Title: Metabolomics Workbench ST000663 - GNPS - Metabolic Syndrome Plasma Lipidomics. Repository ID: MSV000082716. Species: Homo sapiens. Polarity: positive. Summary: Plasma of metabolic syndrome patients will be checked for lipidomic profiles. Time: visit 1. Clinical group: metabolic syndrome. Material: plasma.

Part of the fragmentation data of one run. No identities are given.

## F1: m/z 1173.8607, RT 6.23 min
782.5674 999
783.5665 613
758.5661 268
806.5720 148
759.5718 88
184.0719 86
1173.8462 73
808.5808 64
780.5615 54
796.5782 45
759.5458 35
784.5760 31

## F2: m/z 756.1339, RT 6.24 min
184.0728 999
737.6165 45

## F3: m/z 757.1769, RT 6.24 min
184.0719 999
185.0801 64
124.9959 53

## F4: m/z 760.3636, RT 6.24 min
184.0734 999
185.0762 212
125.0000 49
186.0782 38

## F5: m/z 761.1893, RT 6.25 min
184.0735 999
185.0762 315
186.0778 130
125.0000 48

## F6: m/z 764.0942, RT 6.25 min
579.5329 999
623.4960 755
184.0740 590
623.5168 562
185.0783 348
186.0787 342
187.0815 252
762.5682 58
188.0781 48

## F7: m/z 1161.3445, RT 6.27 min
782.5688 999
758.5660 714
1161.3418 151
184.0739 115
759.5696 112
783.5748 107
780.5462 106
781.5585 72
806.5641 62

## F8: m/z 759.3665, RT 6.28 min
184.0734 999
185.0761 127
125.0001 72
86.0977 31

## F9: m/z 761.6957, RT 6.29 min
184.0737 999
185.0766 423
186.0780 315
759.1288 47
187.0809 42

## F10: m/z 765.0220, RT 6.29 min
579.5361 999
623.5019 816

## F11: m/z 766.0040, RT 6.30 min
580.5382 999
624.5057 703
579.5374 102
623.4969 58

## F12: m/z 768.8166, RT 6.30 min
579.5341 999
759.5720 612
760.5735 578
184.0733 273
758.5674 272
761.5786 238
751.5476 59
185.0763 39

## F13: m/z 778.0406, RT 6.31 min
778.0455 999
502.3270 250
478.3285 232
503.3280 80
575.5018 77
184.0736 59
649.9212 56
479.3361 55
576.5015 49
760.5834 38
737.4357 37
758.5567 36
605.2039 34
759.5870 31
162.9493 30
579.5435 27
649.4188 22
319.1994 21
664.2476 18
86.0988 18
579.5248 17
761.5652 16
518.2839 14
478.2497 13
419.2522 12
362.1675 11
509.3042 11
286.9383 10
772.5469 10
759.5549 10
759.6171 10
640.2325 9
637.9359 9
758.5823 9

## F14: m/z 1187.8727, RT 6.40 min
784.5831 999
806.5626 572
1187.8564 570
785.5815 425
808.5801 267
807.5717 227
772.5757 155
809.5901 109
184.0740 97
758.5654 70
782.5612 68
759.5740 56
783.5750 41
747.4956 40
773.5805 39
786.5966 38
747.5839 32

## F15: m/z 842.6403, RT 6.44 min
784.5817 999
842.6279 203
184.0732 129

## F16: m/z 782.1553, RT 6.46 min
184.0729 999
760.5572 244
761.5773 220
760.5856 181
773.5740 166
758.5715 152
185.0748 86
772.5734 86
762.5815 85
759.5598 85
759.5948 85
125.0057 40
779.0399 37
774.5557 37
758.6091 37

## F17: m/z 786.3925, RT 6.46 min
184.0732 999
185.0761 185
125.0002 45
186.0763 31

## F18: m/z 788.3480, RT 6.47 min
785.5819 999
184.0727 881
773.5855 850
784.5778 613
774.5876 472
772.5828 463
786.5896 456
185.0765 258
186.0778 142
772.5369 31

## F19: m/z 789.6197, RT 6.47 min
184.0739 999
185.0783 463
186.0784 402
784.5686 387
730.4808 291
774.5557 252
772.5804 236
604.5325 195
786.5746 191
776.6054 158
787.0528 157
785.5835 127
775.6068 126
773.5799 126
772.5554 126
785.5969 122
759.6046 94
188.0801 93
606.4954 84
601.5112 83
187.0810 75
787.5738 64
124.9980 63
759.5637 62
146.9817 55
188.0962 47

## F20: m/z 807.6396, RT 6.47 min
807.6313 999
184.0731 556
748.4938 183
624.5035 129
784.5842 128
785.5857 90
786.5951 54
623.5009 43
747.4896 33
602.5250 30
185.0768 29
805.0099 20
787.5928 20
786.5669 18
806.0126 18

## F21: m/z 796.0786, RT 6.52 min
579.5331 999
184.0738 722
766.5726 283
784.5856 204
778.5610 109
796.0714 95
785.5892 93
185.0778 60
787.5825 49
606.5521 42
747.4952 34
736.4863 31

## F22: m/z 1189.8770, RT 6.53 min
784.5856 999
785.5893 672
810.6006 530
811.6037 289
786.5889 230
809.5866 183
808.5843 167
184.0747 159
767.5864 152
766.5832 120
772.5811 76
792.5923 68
793.5920 65
742.5830 63
768.5756 59
797.5816 51
796.5810 51
769.5854 49
743.5820 42
834.5939 40
835.5936 37
775.5968 36
766.5521 34
794.6016 32
774.5914 31
787.5879 31
818.6045 30

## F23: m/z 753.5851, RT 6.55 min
753.5845 999
694.5117 282
570.5202 208
184.0748 62
742.5679 61
731.6012 30
734.5844 26
478.3438 21
734.5538 20
625.4388 20
551.5072 10

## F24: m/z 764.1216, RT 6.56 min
579.5318 999
742.5744 993
184.0733 985
743.5579 219
743.5844 215
734.5692 198
736.5773 191
705.4807 179
185.0763 170
737.5886 149
735.5576 145
732.5938 137
753.5976 131
744.6001 131
735.5831 126
744.5710 92
503.3474 88
743.6155 77
340.2850 73
186.0817 67
738.5815 61
761.1450 47
754.5800 46
146.9827 36
761.1742 31
732.0983 30

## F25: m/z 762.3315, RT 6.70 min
184.0737 999
185.0766 186
125.0003 46

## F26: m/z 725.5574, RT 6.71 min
362.2770 999
361.2731 851
584.5106 632
364.2606 590
365.2643 430
707.5167 106
485.2856 101
484.2850 72
583.5100 71
266.2843 66
203.1786 55
279.2650 48
267.2872 48
269.2256 44
280.2724 43
270.2302 35
438.3044 31
204.1823 31

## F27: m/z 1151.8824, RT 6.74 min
760.5807 999
761.5842 839
1151.8673 385
782.5585 343
783.5802 188
748.6010 88
723.4907 87
184.0725 71
783.5535 45
784.5847 44
782.6080 42
794.5978 39

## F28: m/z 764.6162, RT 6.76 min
579.5317 999
184.0731 298
186.0785 151
185.0767 126
761.5897 39
187.0805 33
327.2903 30

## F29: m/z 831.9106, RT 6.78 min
810.5974 999
811.6021 908
184.0740 398
185.0766 33

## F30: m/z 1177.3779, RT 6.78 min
760.5831 999
786.5975 516
834.5994 456
782.5695 231
761.5840 194
808.5741 170
184.0739 157
810.5889 136
787.6010 128
794.6205 89
811.6068 86
762.5779 81
758.5750 77
771.6049 70
784.5792 69
810.6136 68
798.5805 65
768.5849 65
748.5719 58
756.5836 57
783.6343 51
781.6078 50
772.5949 50
812.6201 47
748.6030 44
757.6332 44
772.6273 43
788.6194 40
770.6022 37
759.6176 34
758.6218 31
773.5930 30

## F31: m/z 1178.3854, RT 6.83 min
786.6001 999
810.5964 675
760.5793 654
787.5942 183
184.0723 119
1178.3835 103
811.5988 87
761.5828 51
749.5952 51
784.5835 46
748.5936 39

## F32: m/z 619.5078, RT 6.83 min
619.5035 999
353.2118 201
507.3756 151
227.1740 79
297.1534 71
243.1066 57
222.7918 45
351.2355 42
605.3832 37
535.4433 35
222.8961 33
337.2117 14
225.0971 11

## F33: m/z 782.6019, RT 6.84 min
782.5922 999
184.0732 278
760.5814 137
761.5819 41
761.5519 11
760.6229 10

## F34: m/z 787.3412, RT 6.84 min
184.0736 999
185.0761 74
125.0003 68

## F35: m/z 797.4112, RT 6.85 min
788.6059 999
787.6041 758
789.6080 754
184.0733 339
786.6008 262
790.6136 192
185.0762 77
186.0773 32

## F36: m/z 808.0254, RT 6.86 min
786.5994 999
787.6032 939
184.0733 538
185.0762 48
788.6041 47

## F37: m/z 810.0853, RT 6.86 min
184.0732 999

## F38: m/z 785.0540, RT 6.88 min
184.0731 999
185.0764 96
125.0003 35
766.6295 31

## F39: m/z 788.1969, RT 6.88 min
184.0733 999
185.0761 261
125.0003 65
785.0677 58
86.0977 32

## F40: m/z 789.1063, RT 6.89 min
184.0734 999
185.0764 322
186.0776 121
124.9998 49
786.0729 36
